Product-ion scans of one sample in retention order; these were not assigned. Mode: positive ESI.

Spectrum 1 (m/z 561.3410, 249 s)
89.0607/271; 99.0454/78; 102.0693/71; 124.0827/92; 133.0871/495; 144.0784/141; 145.0506/1000; 146.0541/58; 166.0919/83; 177.1136/286; 189.0779/58; 221.1404/79; 233.1033/73; 337.1080/107

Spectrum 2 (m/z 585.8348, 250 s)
89.0616/289; 99.0455/72; 102.0695/55; 124.0831/57; 133.0878/511; 144.0796/172; 145.0517/1000; 146.0551/78; 166.0934/130; 177.1146/300; 188.1063/83; 189.0782/62; 221.1421/88; 233.1054/90

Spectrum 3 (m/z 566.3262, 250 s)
73.0309/80; 80.0567/135; 87.0468/63; 89.0615/410; 99.0460/118; 102.0697/223; 124.0827/226; 133.0880/689; 145.0517/1000; 146.0552/67; 146.0966/83; 155.1015/102; 177.1151/297; 337.1107/87

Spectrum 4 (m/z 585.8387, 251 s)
89.0621/370; 99.0465/102; 102.0697/57; 124.0832/86; 133.0886/519; 144.0803/136; 145.0523/1000; 146.0555/77; 155.1023/62; 166.0940/92; 177.1158/300; 188.1068/58; 221.1418/82; 233.1071/78

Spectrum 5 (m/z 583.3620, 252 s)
87.0460/71; 89.0621/448; 99.0466/92; 102.0701/102; 124.0831/146; 133.0883/633; 144.0796/114; 145.0526/1000; 155.1021/72; 166.0938/68; 177.1159/270; 189.0804/55; 221.1430/89; 233.1056/77

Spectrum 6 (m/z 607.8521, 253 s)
89.0620/296; 99.0465/80; 102.0698/53; 124.0836/63; 133.0885/480; 144.0798/167; 145.0523/1000; 146.0556/58; 166.0937/126; 177.1156/256; 188.1075/82; 189.0798/56; 221.1427/84; 233.1064/91

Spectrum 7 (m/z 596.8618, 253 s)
87.0467/54; 89.0621/362; 99.0458/100; 102.0702/72; 124.0837/110; 133.0885/632; 144.0800/82; 145.0523/1000; 146.0561/75; 177.1158/269; 189.0788/59; 221.1428/70; 233.1077/79; 277.1328/53

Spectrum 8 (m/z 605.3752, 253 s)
87.0459/69; 89.0623/342; 99.0458/73; 102.0701/87; 124.0830/81; 133.0885/621; 144.0798/163; 145.0524/1000; 146.0564/76; 166.0941/105; 177.1155/308; 221.1421/86; 233.1072/87; 277.1326/64

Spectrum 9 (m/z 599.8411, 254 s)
87.0465/60; 89.0621/469; 99.0459/81; 102.0705/88; 124.0829/72; 133.0885/577; 144.0792/65; 145.0526/1000; 146.0556/68; 177.1150/275; 233.1062/78; 353.2523/67; 371.2668/62; 391.1699/50

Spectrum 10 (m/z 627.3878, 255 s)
89.0621/305; 99.0461/67; 102.0699/62; 124.0832/79; 133.0885/598; 144.0797/163; 145.0522/1000; 146.0559/62; 155.1019/65; 166.0934/109; 177.1154/322; 189.0790/65; 221.1425/82; 233.1057/91

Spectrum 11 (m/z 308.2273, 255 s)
122.0625/55; 123.0705/20; 136.0781/51; 137.0843/23; 178.1273/20; 179.1327/98; 192.1408/37; 262.2198/120; 263.2211/17; 272.2062/32; 290.2165/766; 291.2197/132; 308.2276/1000

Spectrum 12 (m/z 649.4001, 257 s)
89.0616/264; 124.0830/70; 133.0881/490; 144.0797/147; 145.0521/1000; 146.0555/67; 155.1016/63; 166.0931/111; 177.1152/325; 221.1423/102; 233.1049/96; 277.1332/62; 337.1103/814; 338.1126/133

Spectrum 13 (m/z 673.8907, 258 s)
89.0617/306; 99.0470/71; 133.0883/573; 144.0798/184; 145.0520/1000; 146.0558/89; 146.0968/68; 166.0932/122; 177.1153/313; 188.1069/88; 189.0781/83; 210.1190/60; 221.1423/108; 233.1059/95

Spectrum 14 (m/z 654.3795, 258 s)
80.0567/83; 89.0617/247; 99.0465/53; 102.0699/148; 124.0827/165; 133.0883/464; 145.0521/629; 146.0562/54; 146.0968/71; 155.1021/106; 177.1153/208; 233.1058/48; 337.1102/1000; 338.1140/284

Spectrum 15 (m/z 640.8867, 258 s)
87.0473/105; 89.0616/510; 99.0474/117; 133.0877/770; 145.0516/1000; 149.0633/103; 175.1003/98; 177.1151/422; 213.1299/126; 221.1395/99; 233.1063/100; 337.1094/111; 613.3489/96; 639.3459/107

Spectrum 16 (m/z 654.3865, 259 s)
87.0446/22; 89.0615/117; 102.0697/71; 124.0828/56; 133.0880/171; 145.0521/220; 155.1015/31; 177.1167/87; 337.1102/1000; 338.1138/239; 339.1199/44

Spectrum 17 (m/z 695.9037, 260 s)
89.0614/267; 99.0467/54; 124.0835/82; 133.0883/574; 144.0794/179; 145.0520/1000; 146.0547/68; 166.0932/120; 177.1151/246; 188.1069/68; 189.0792/69; 221.1425/118; 233.1071/95; 277.1332/79

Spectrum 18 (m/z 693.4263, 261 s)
89.0622/460; 102.0695/89; 124.0832/122; 133.0880/692; 144.0801/157; 145.0517/1000; 155.1017/103; 166.0927/108; 177.1152/317; 189.0783/78; 221.1423/80; 233.1045/87; 281.1048/81; 345.0709/99

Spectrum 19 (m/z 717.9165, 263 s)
89.0619/324; 99.0448/82; 102.0698/94; 117.0938/73; 124.0836/218; 133.0878/784; 134.0917/80; 144.0786/95; 145.0515/1000; 146.0971/85; 166.0920/89; 177.1142/371; 221.1416/137; 233.1049/92

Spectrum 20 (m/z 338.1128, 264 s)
105.0354/427; 105.0720/345; 133.1035/357; 165.1388/498; 167.0703/335; 219.1511/233; 235.2210/286; 319.2399/226; 320.2226/291; 321.2589/862; 322.2594/352; 335.1884/226; 336.2557/1000; 338.1133/747

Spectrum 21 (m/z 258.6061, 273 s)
95.0502/36; 105.0350/1000; 106.0382/84; 133.0188/25; 160.9927/82; 163.0772/352; 164.0804/43; 179.0033/195; 197.0147/299; 198.0189/31; 211.0289/28; 215.0250/449; 216.0289/35; 233.0356/35

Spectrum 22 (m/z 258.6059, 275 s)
77.0401/27; 95.0508/43; 105.0349/1000; 106.0381/80; 131.0022/22; 160.9929/52; 163.0770/311; 164.0812/47; 179.0039/132; 197.0140/219; 215.0244/327; 216.0263/40; 233.0363/33

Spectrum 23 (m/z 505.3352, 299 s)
107.0814/14; 109.0988/20; 121.0631/19; 133.0993/16; 137.0958/16; 147.1167/17; 193.1186/15; 215.0247/17; 227.1331/15; 261.1110/39; 267.1554/26; 502.3130/15; 503.2998/56; 505.3337/1000

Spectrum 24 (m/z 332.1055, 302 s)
105.0335/300; 140.0141/121; 149.0597/1000; 150.0622/102; 177.0280/91; 332.1052/24

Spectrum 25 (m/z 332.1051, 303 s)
105.0336/253; 106.0361/20; 140.0142/48; 149.0592/1000; 150.0633/102; 177.0283/35

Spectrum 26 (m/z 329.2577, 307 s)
93.0694/32; 95.0475/21; 95.0850/35; 105.0334/313; 109.1011/23; 121.0296/27; 121.0648/278; 122.0679/22; 149.0591/1000; 150.0617/43; 165.0532/56; 209.2011/385; 210.2032/76; 329.2583/266

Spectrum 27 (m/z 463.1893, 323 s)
119.0837/15; 133.1006/20; 149.0583/19; 163.1094/16; 201.1611/14; 233.0740/28; 243.0871/34; 271.1139/14; 347.1062/206; 348.1040/35; 461.2039/19; 461.2806/38; 461.3316/25; 463.1894/1000

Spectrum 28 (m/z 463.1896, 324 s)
109.1015/36; 121.0623/32; 145.0993/25; 149.0578/45; 165.0864/25; 191.1064/22; 243.0810/125; 341.1503/23; 347.1069/133; 348.1079/33; 460.3149/24; 461.2822/42; 461.3354/35; 463.1893/1000

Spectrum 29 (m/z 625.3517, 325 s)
393.9668/20; 395.2905/293; 396.2939/98; 413.3018/91; 414.3050/31; 475.9859/24; 477.9828/51; 539.9999/116; 541.0007/22; 558.0103/40; 622.0223/1000; 623.0259/249

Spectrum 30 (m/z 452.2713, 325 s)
109.0980/38; 147.1136/35; 161.1308/41; 194.1156/1000; 195.1194/115; 196.1279/52; 237.0616/65; 239.1376/82; 273.1579/36; 279.2074/73; 299.1410/35; 307.1986/308; 308.2029/38; 449.3250/58

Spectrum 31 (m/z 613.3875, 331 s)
127.1103/86; 141.0167/315; 159.0284/74; 201.1609/81; 203.1773/82; 215.1760/61; 243.2082/53; 255.2072/104; 365.1306/72; 365.3166/616; 366.3204/174; 383.3260/1000; 384.3296/361; 559.3555/63

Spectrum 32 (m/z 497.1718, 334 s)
159.1174/39; 165.0892/54; 208.1310/41; 233.0731/102; 261.1067/299; 299.1341/35; 321.2378/46; 381.0898/125; 477.3267/35; 494.3535/52; 495.1871/38; 495.2920/45; 495.3802/57; 497.1712/1000

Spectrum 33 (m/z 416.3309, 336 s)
85.0276/655; 109.0994/34; 121.0984/35; 135.1154/54; 144.0997/105; 219.2097/42; 237.2176/54; 255.1529/38; 255.2073/40; 269.1721/33; 339.2490/207; 340.2528/47; 353.3130/34; 416.3312/1000

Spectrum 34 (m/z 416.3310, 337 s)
85.0275/873; 97.1002/38; 107.0844/43; 121.0981/48; 135.1133/61; 144.0993/152; 219.2091/53; 227.1217/38; 237.2222/46; 255.2073/43; 339.2473/221; 340.2524/49; 353.3161/56; 416.3313/1000

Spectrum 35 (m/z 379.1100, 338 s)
121.0626/61; 133.0993/53; 149.0585/116; 225.0989/58; 227.1131/86; 229.1337/57; 285.1147/84; 286.1240/127; 299.1342/305; 300.1433/148; 335.2625/58; 377.2235/71; 379.1087/1000

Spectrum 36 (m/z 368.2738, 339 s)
67.0553/48; 81.0693/111; 85.0278/1000; 95.0838/80; 105.0683/55; 109.0994/50; 121.0994/81; 123.1141/68; 144.1004/249; 147.1164/72; 189.1605/101; 215.0229/71; 366.1337/59; 368.2741/847

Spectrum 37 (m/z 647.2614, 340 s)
149.0574/85; 299.1346/286; 300.1383/61; 301.1149/28; 327.1297/34; 333.1954/31; 335.2141/107; 337.0996/1000; 338.1034/117; 365.1400/21; 441.1570/42; 443.1741/45; 645.3951/26; 647.2642/162

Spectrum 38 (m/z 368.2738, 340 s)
81.0690/71; 85.0281/1000; 95.0844/63; 105.0331/47; 105.0700/47; 109.1006/56; 119.0827/62; 123.1156/61; 135.0192/54; 144.0996/166; 147.1119/41; 153.0281/45; 189.1601/97; 368.2734/499

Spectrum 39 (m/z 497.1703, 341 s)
133.0847/9; 149.0581/9; 157.0818/9; 233.0742/236; 234.0779/34; 261.1060/39; 299.1379/7; 305.0946/14; 375.1351/7; 381.0879/232; 382.0919/55; 383.0930/8; 495.3696/6; 497.1703/1000

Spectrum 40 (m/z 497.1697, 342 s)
105.0322/8; 129.0482/13; 149.0563/11; 157.0819/14; 233.0743/343; 234.0777/50; 261.1047/26; 277.0632/42; 305.0940/13; 375.1343/8; 381.0878/327; 382.0920/76; 383.0949/16; 497.1696/1000

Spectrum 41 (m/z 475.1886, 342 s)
105.0324/260; 147.1134/36; 149.0245/46; 149.0573/1000; 150.0605/108; 163.0733/193; 165.0851/27; 193.0810/38; 257.0970/44; 355.1635/51; 361.1253/36; 415.1779/64; 429.3232/32; 473.3259/48

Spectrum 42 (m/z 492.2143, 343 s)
105.0320/155; 129.0503/26; 149.0200/117; 149.0573/1000; 150.0598/76; 163.0733/206; 193.0813/103; 233.0741/226; 277.0644/92; 299.1367/30; 381.0873/183; 489.2765/29; 489.3103/54; 490.3154/30

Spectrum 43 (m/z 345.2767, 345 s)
69.0704/33; 85.0271/238; 95.0840/36; 105.0319/1000; 105.0682/34; 106.0344/137; 109.0958/47; 125.0952/32; 144.0984/35; 149.0574/74; 149.0953/42; 163.0724/966; 164.0763/146

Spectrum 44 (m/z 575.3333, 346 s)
125.0946/137; 171.0984/143; 189.1082/268; 227.1227/282; 245.1331/99; 261.1059/536; 337.0981/1000; 338.1029/193; 365.1302/201; 369.2221/145; 387.2308/202; 397.2147/80; 415.2256/111; 557.3218/104

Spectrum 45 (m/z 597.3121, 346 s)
125.0908/52; 177.0855/43; 211.0896/68; 227.1256/60; 283.1512/48; 337.0964/46; 367.3287/65; 383.3199/91; 407.0490/56; 409.2142/160; 437.2068/68; 595.3356/249; 595.4327/48; 597.3149/1000

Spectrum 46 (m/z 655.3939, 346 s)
95.0850/103; 123.1161/80; 137.1317/79; 165.0881/1000; 166.0914/127; 205.1186/281; 231.1328/96; 337.0985/907; 338.1028/873; 339.1040/142; 341.1857/245; 425.3344/774; 426.3387/249; 443.3420/99

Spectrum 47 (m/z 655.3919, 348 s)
109.1005/83; 137.1293/110; 165.0879/1000; 166.0912/98; 191.1030/89; 205.1176/226; 231.1342/135; 337.0986/694; 338.1018/662; 339.1054/169; 341.1871/135; 425.3346/724; 426.3381/240; 443.3437/119

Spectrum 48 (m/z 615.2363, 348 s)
137.0571/452; 177.0866/93; 217.0268/92; 253.1270/131; 255.1077/109; 299.1334/1000; 300.1367/201; 301.1115/127; 317.1085/166; 325.1120/115; 381.1221/155; 612.3761/96; 613.3285/98; 615.2316/483

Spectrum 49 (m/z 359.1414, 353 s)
84.0800/80; 95.0857/27; 105.0315/633; 106.0347/68; 107.0449/25; 121.0256/1000; 122.0302/99; 135.1113/24; 147.1109/27; 163.0717/708; 164.0753/58; 178.9972/23; 179.0663/548; 180.0716/57

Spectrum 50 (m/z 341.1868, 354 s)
95.0858/70; 105.0313/1000; 163.0721/834; 244.1525/66; 269.1299/39; 285.1272/36; 341.1852/370

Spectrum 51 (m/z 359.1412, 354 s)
85.0269/73; 105.0314/775; 106.0349/87; 121.0260/1000; 122.0300/65; 163.0719/850; 164.0751/112; 179.0662/701; 180.0699/84; 215.0183/27; 263.2051/31; 299.2140/31; 342.2256/27; 357.2293/26

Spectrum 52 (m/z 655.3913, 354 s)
137.1306/86; 165.0878/1000; 166.0912/109; 205.1181/226; 231.1312/104; 337.0990/448; 338.1009/536; 339.1048/86; 341.1859/609; 342.1885/93; 366.2695/74; 425.3315/316; 426.3378/105; 443.3433/297

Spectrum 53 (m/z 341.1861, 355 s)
95.0491/55; 105.0313/1000; 106.0348/56; 119.0833/35; 123.0413/35; 149.0576/49; 159.1122/40; 163.0723/944; 164.0748/38; 244.1493/44; 269.1334/66; 285.1264/127; 317.1564/38; 341.1864/917

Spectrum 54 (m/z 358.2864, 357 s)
85.0269/1000; 105.0313/772; 121.0267/513; 133.0978/116; 135.1136/114; 144.0979/109; 147.1143/171; 149.1316/109; 161.1288/143; 163.0715/801; 179.0671/344; 197.1869/135; 299.2143/166; 358.2878/479

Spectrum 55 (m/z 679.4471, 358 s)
335.2107/22; 337.0988/203; 338.1024/34; 363.1116/35; 365.1283/489; 366.1312/102; 367.1999/26; 415.2727/19; 501.3457/226; 502.3507/62; 503.3481/17; 677.3796/60; 677.4372/36; 679.4474/1000

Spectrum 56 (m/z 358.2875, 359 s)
85.0275/157; 95.0845/73; 105.0309/741; 106.0335/62; 119.0814/79; 121.0264/609; 149.0572/122; 159.1126/67; 163.0716/1000; 164.0727/114; 179.0669/408; 180.0714/104; 356.3493/57; 358.2827/75

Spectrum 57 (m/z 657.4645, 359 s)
151.0724/251; 165.0877/1000; 181.0816/163; 203.1034/158; 205.1182/168; 337.0978/294; 338.1005/499; 339.1052/426; 340.1073/254; 425.3340/519; 443.3442/511; 444.3480/186; 469.0379/177; 619.2116/319

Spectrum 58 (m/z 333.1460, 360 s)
105.0316/299; 106.0348/25; 149.0566/1000; 150.0599/112; 197.0078/30; 215.0180/52

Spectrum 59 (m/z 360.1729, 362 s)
105.0309/307; 121.0273/157; 133.0984/39; 149.0568/1000; 150.0599/107; 163.0726/102; 179.0677/77; 201.1401/41

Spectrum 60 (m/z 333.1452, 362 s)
105.0315/292; 106.0349/25; 149.0565/1000; 150.0598/110; 197.0079/24; 215.0179/37

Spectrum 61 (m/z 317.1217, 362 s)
105.0315/416; 106.0349/33; 149.0567/1000; 150.0599/117

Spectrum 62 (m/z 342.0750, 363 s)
95.0472/67; 105.0317/1000; 106.0354/70; 149.0565/645; 150.0605/57; 150.9810/167; 163.0722/121; 168.9907/63; 195.0058/96; 212.9801/160; 230.9901/55; 238.9942/159; 265.0076/64; 283.0203/195

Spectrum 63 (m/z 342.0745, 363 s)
95.0469/52; 105.0316/1000; 106.0350/74; 149.0567/661; 150.0610/61; 150.9804/181; 163.0714/133; 168.9900/83; 194.9690/51; 195.0067/90; 212.9794/164; 230.9895/74; 238.9953/201; 283.0188/177

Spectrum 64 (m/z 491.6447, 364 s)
105.0313/400; 149.0563/613; 150.0597/67; 178.9973/33; 197.0078/68; 215.0179/108; 267.0478/64; 285.0581/88; 334.0890/1000; 335.0916/124; 371.0718/121; 389.0818/94; 475.0959/281; 476.0997/81

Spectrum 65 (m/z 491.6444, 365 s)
105.0312/485; 149.0562/731; 150.0593/72; 178.9970/48; 197.0075/78; 215.0175/132; 267.0475/78; 285.0568/107; 334.0883/1000; 335.0912/123; 371.0715/142; 389.0816/97; 475.0953/293; 476.0982/89

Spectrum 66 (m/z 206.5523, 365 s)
77.0388/124; 95.0471/190; 105.0315/1000; 106.0400/51; 116.9992/71; 150.1239/70; 150.9801/89; 160.9872/165; 168.9882/48; 178.9988/269; 184.0016/52; 197.0078/817

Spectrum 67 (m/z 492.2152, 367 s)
105.0310/459; 149.0562/695; 150.0595/68; 197.0078/52; 215.0173/108; 267.0468/76; 285.0568/99; 334.0876/1000; 335.0899/108; 371.0688/115; 373.2156/65; 389.0790/91; 475.0948/244; 476.0970/85

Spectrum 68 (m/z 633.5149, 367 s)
97.0989/49; 149.0561/1000; 150.0595/74; 155.1395/47; 165.1233/50; 245.2205/92; 253.2468/45; 263.2288/151; 264.2351/39; 281.2404/286; 282.2419/42; 299.2500/207; 337.0959/248; 338.0980/43

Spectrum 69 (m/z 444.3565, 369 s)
85.0263/486; 95.0844/84; 144.0987/99; 149.0553/72; 149.0918/106; 163.1086/90; 165.0865/686; 166.0900/92; 177.0856/102; 191.0990/77; 205.1181/107; 367.2739/130; 373.2151/82; 444.3577/1000

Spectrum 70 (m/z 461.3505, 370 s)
95.0834/96; 105.0310/63; 109.0987/62; 123.1136/68; 149.0549/75; 149.0921/113; 163.1076/92; 165.0864/1000; 166.0905/127; 177.0874/129; 191.1006/112; 205.1163/141; 443.3405/104; 459.3140/115

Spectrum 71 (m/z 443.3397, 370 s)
85.0273/196; 109.0969/69; 137.0906/73; 149.0914/101; 163.1083/101; 165.0868/1000; 166.0901/78; 177.0864/81; 191.1010/125; 205.1181/99; 215.0176/68; 367.2745/66; 440.3204/72; 441.3293/75

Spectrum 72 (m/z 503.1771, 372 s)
99.0416/27; 105.0312/124; 149.0557/1000; 150.0587/105; 193.0806/50; 337.1182/30

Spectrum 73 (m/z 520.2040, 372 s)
99.0417/35; 105.0311/107; 149.0557/1000; 150.0593/97; 193.0812/73; 337.1186/50

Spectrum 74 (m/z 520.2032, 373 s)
105.0307/125; 149.0560/1000; 150.0594/99; 163.0710/20; 184.0681/156; 193.0813/67; 333.0861/21; 337.1201/30; 517.3750/42; 518.3735/24

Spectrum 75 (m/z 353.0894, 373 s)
93.0668/58; 95.0841/100; 105.0305/53; 105.0670/42; 107.0821/69; 121.0626/46; 128.1398/73; 179.1409/54; 233.0717/1000; 234.0770/130; 248.1952/43; 296.2539/46; 337.1961/113; 351.2072/60

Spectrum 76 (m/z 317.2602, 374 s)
81.0687/38; 95.0837/44; 105.0307/368; 106.0344/27; 109.0982/34; 123.1140/25; 133.0975/21; 149.0557/1000; 150.0591/105

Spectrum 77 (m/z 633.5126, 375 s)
97.0994/115; 111.1122/117; 141.1246/176; 149.0553/658; 155.1385/221; 245.2188/292; 253.2472/177; 263.2297/448; 279.2257/160; 281.2404/797; 282.2427/169; 299.2502/1000; 300.2507/225; 337.0945/320

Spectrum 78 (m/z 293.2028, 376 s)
81.0316/50; 91.0528/36; 95.0470/230; 107.0467/37; 107.0801/38; 109.0622/51; 119.0831/41; 121.0617/62; 151.1079/667; 163.1065/43; 165.1225/73; 178.9968/36; 215.0179/36; 293.2025/1000

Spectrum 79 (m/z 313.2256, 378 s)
105.0306/365; 149.0553/1000; 150.0592/43; 293.2025/53; 313.2261/146

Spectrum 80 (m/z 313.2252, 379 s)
105.0305/400; 106.0336/20; 149.0554/1000; 150.0593/43; 293.2025/65; 313.2262/176

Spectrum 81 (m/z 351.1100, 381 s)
81.0692/80; 85.0995/91; 89.0569/59; 95.0836/101; 97.0620/71; 105.0660/53; 107.0834/90; 121.0977/58; 133.0842/76; 149.0529/53; 151.1059/123; 195.1166/69; 265.2511/77; 351.1098/1000

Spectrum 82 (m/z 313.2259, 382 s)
105.0307/375; 149.0552/1000; 150.0584/58; 293.2023/23; 313.2251/164

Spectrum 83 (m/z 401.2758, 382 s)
105.0309/12; 149.0557/10; 163.0689/7; 215.0131/9; 271.0637/6; 289.0754/8; 345.1326/46; 346.1349/10; 399.2952/12; 401.2756/1000

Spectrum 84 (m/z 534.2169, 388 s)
105.0300/97; 113.0560/26; 149.0550/1000; 150.0581/96; 193.0794/82; 351.1335/25; 531.3480/22

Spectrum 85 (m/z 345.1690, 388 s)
79.0537/26; 95.0474/29; 105.0302/865; 106.0327/42; 133.0989/30; 149.0533/36; 163.0703/675; 164.0756/47; 215.0384/89; 228.9701/30; 233.0472/138; 289.1085/365; 343.1783/27; 345.1696/1000

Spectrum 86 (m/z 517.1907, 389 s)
105.0299/125; 113.0563/32; 149.0549/1000; 150.0579/102; 193.0797/64; 233.0704/32; 258.1368/32; 351.1331/22; 515.3502/38

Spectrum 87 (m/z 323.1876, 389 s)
109.0012/115; 136.9951/1000; 137.9988/33; 155.0052/114; 211.0653/44

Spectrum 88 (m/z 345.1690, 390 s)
95.0467/33; 105.0307/1000; 106.0323/96; 121.0953/47; 149.1278/38; 163.0702/892; 163.1082/33; 164.0725/99; 179.0673/37; 215.0167/41; 215.0403/33; 233.0480/65; 289.1065/186; 345.1695/628

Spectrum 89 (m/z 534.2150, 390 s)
105.0307/91; 113.0570/24; 149.0547/1000; 150.0578/111; 193.0800/91; 351.1296/34; 531.3468/113; 532.3484/57

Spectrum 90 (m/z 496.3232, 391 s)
86.0944/55; 104.1041/225; 124.9952/61; 184.0670/1000; 185.0708/68; 258.0998/31; 313.2631/46; 314.2654/21; 478.3106/37; 496.3229/191

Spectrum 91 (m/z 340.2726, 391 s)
81.0660/52; 95.0838/71; 105.0304/1000; 125.0932/63; 135.1118/60; 156.9835/55; 163.0696/874; 223.0665/81; 337.0937/77; 338.0962/492

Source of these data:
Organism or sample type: Homo sapiens
Acquired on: maXis
Preparation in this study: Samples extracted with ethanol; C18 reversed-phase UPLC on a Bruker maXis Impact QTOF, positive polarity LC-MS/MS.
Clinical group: healthy late preterm infant
Method: C18 RP-UPLC maXis Impact positive mode
Material: feces
Tags: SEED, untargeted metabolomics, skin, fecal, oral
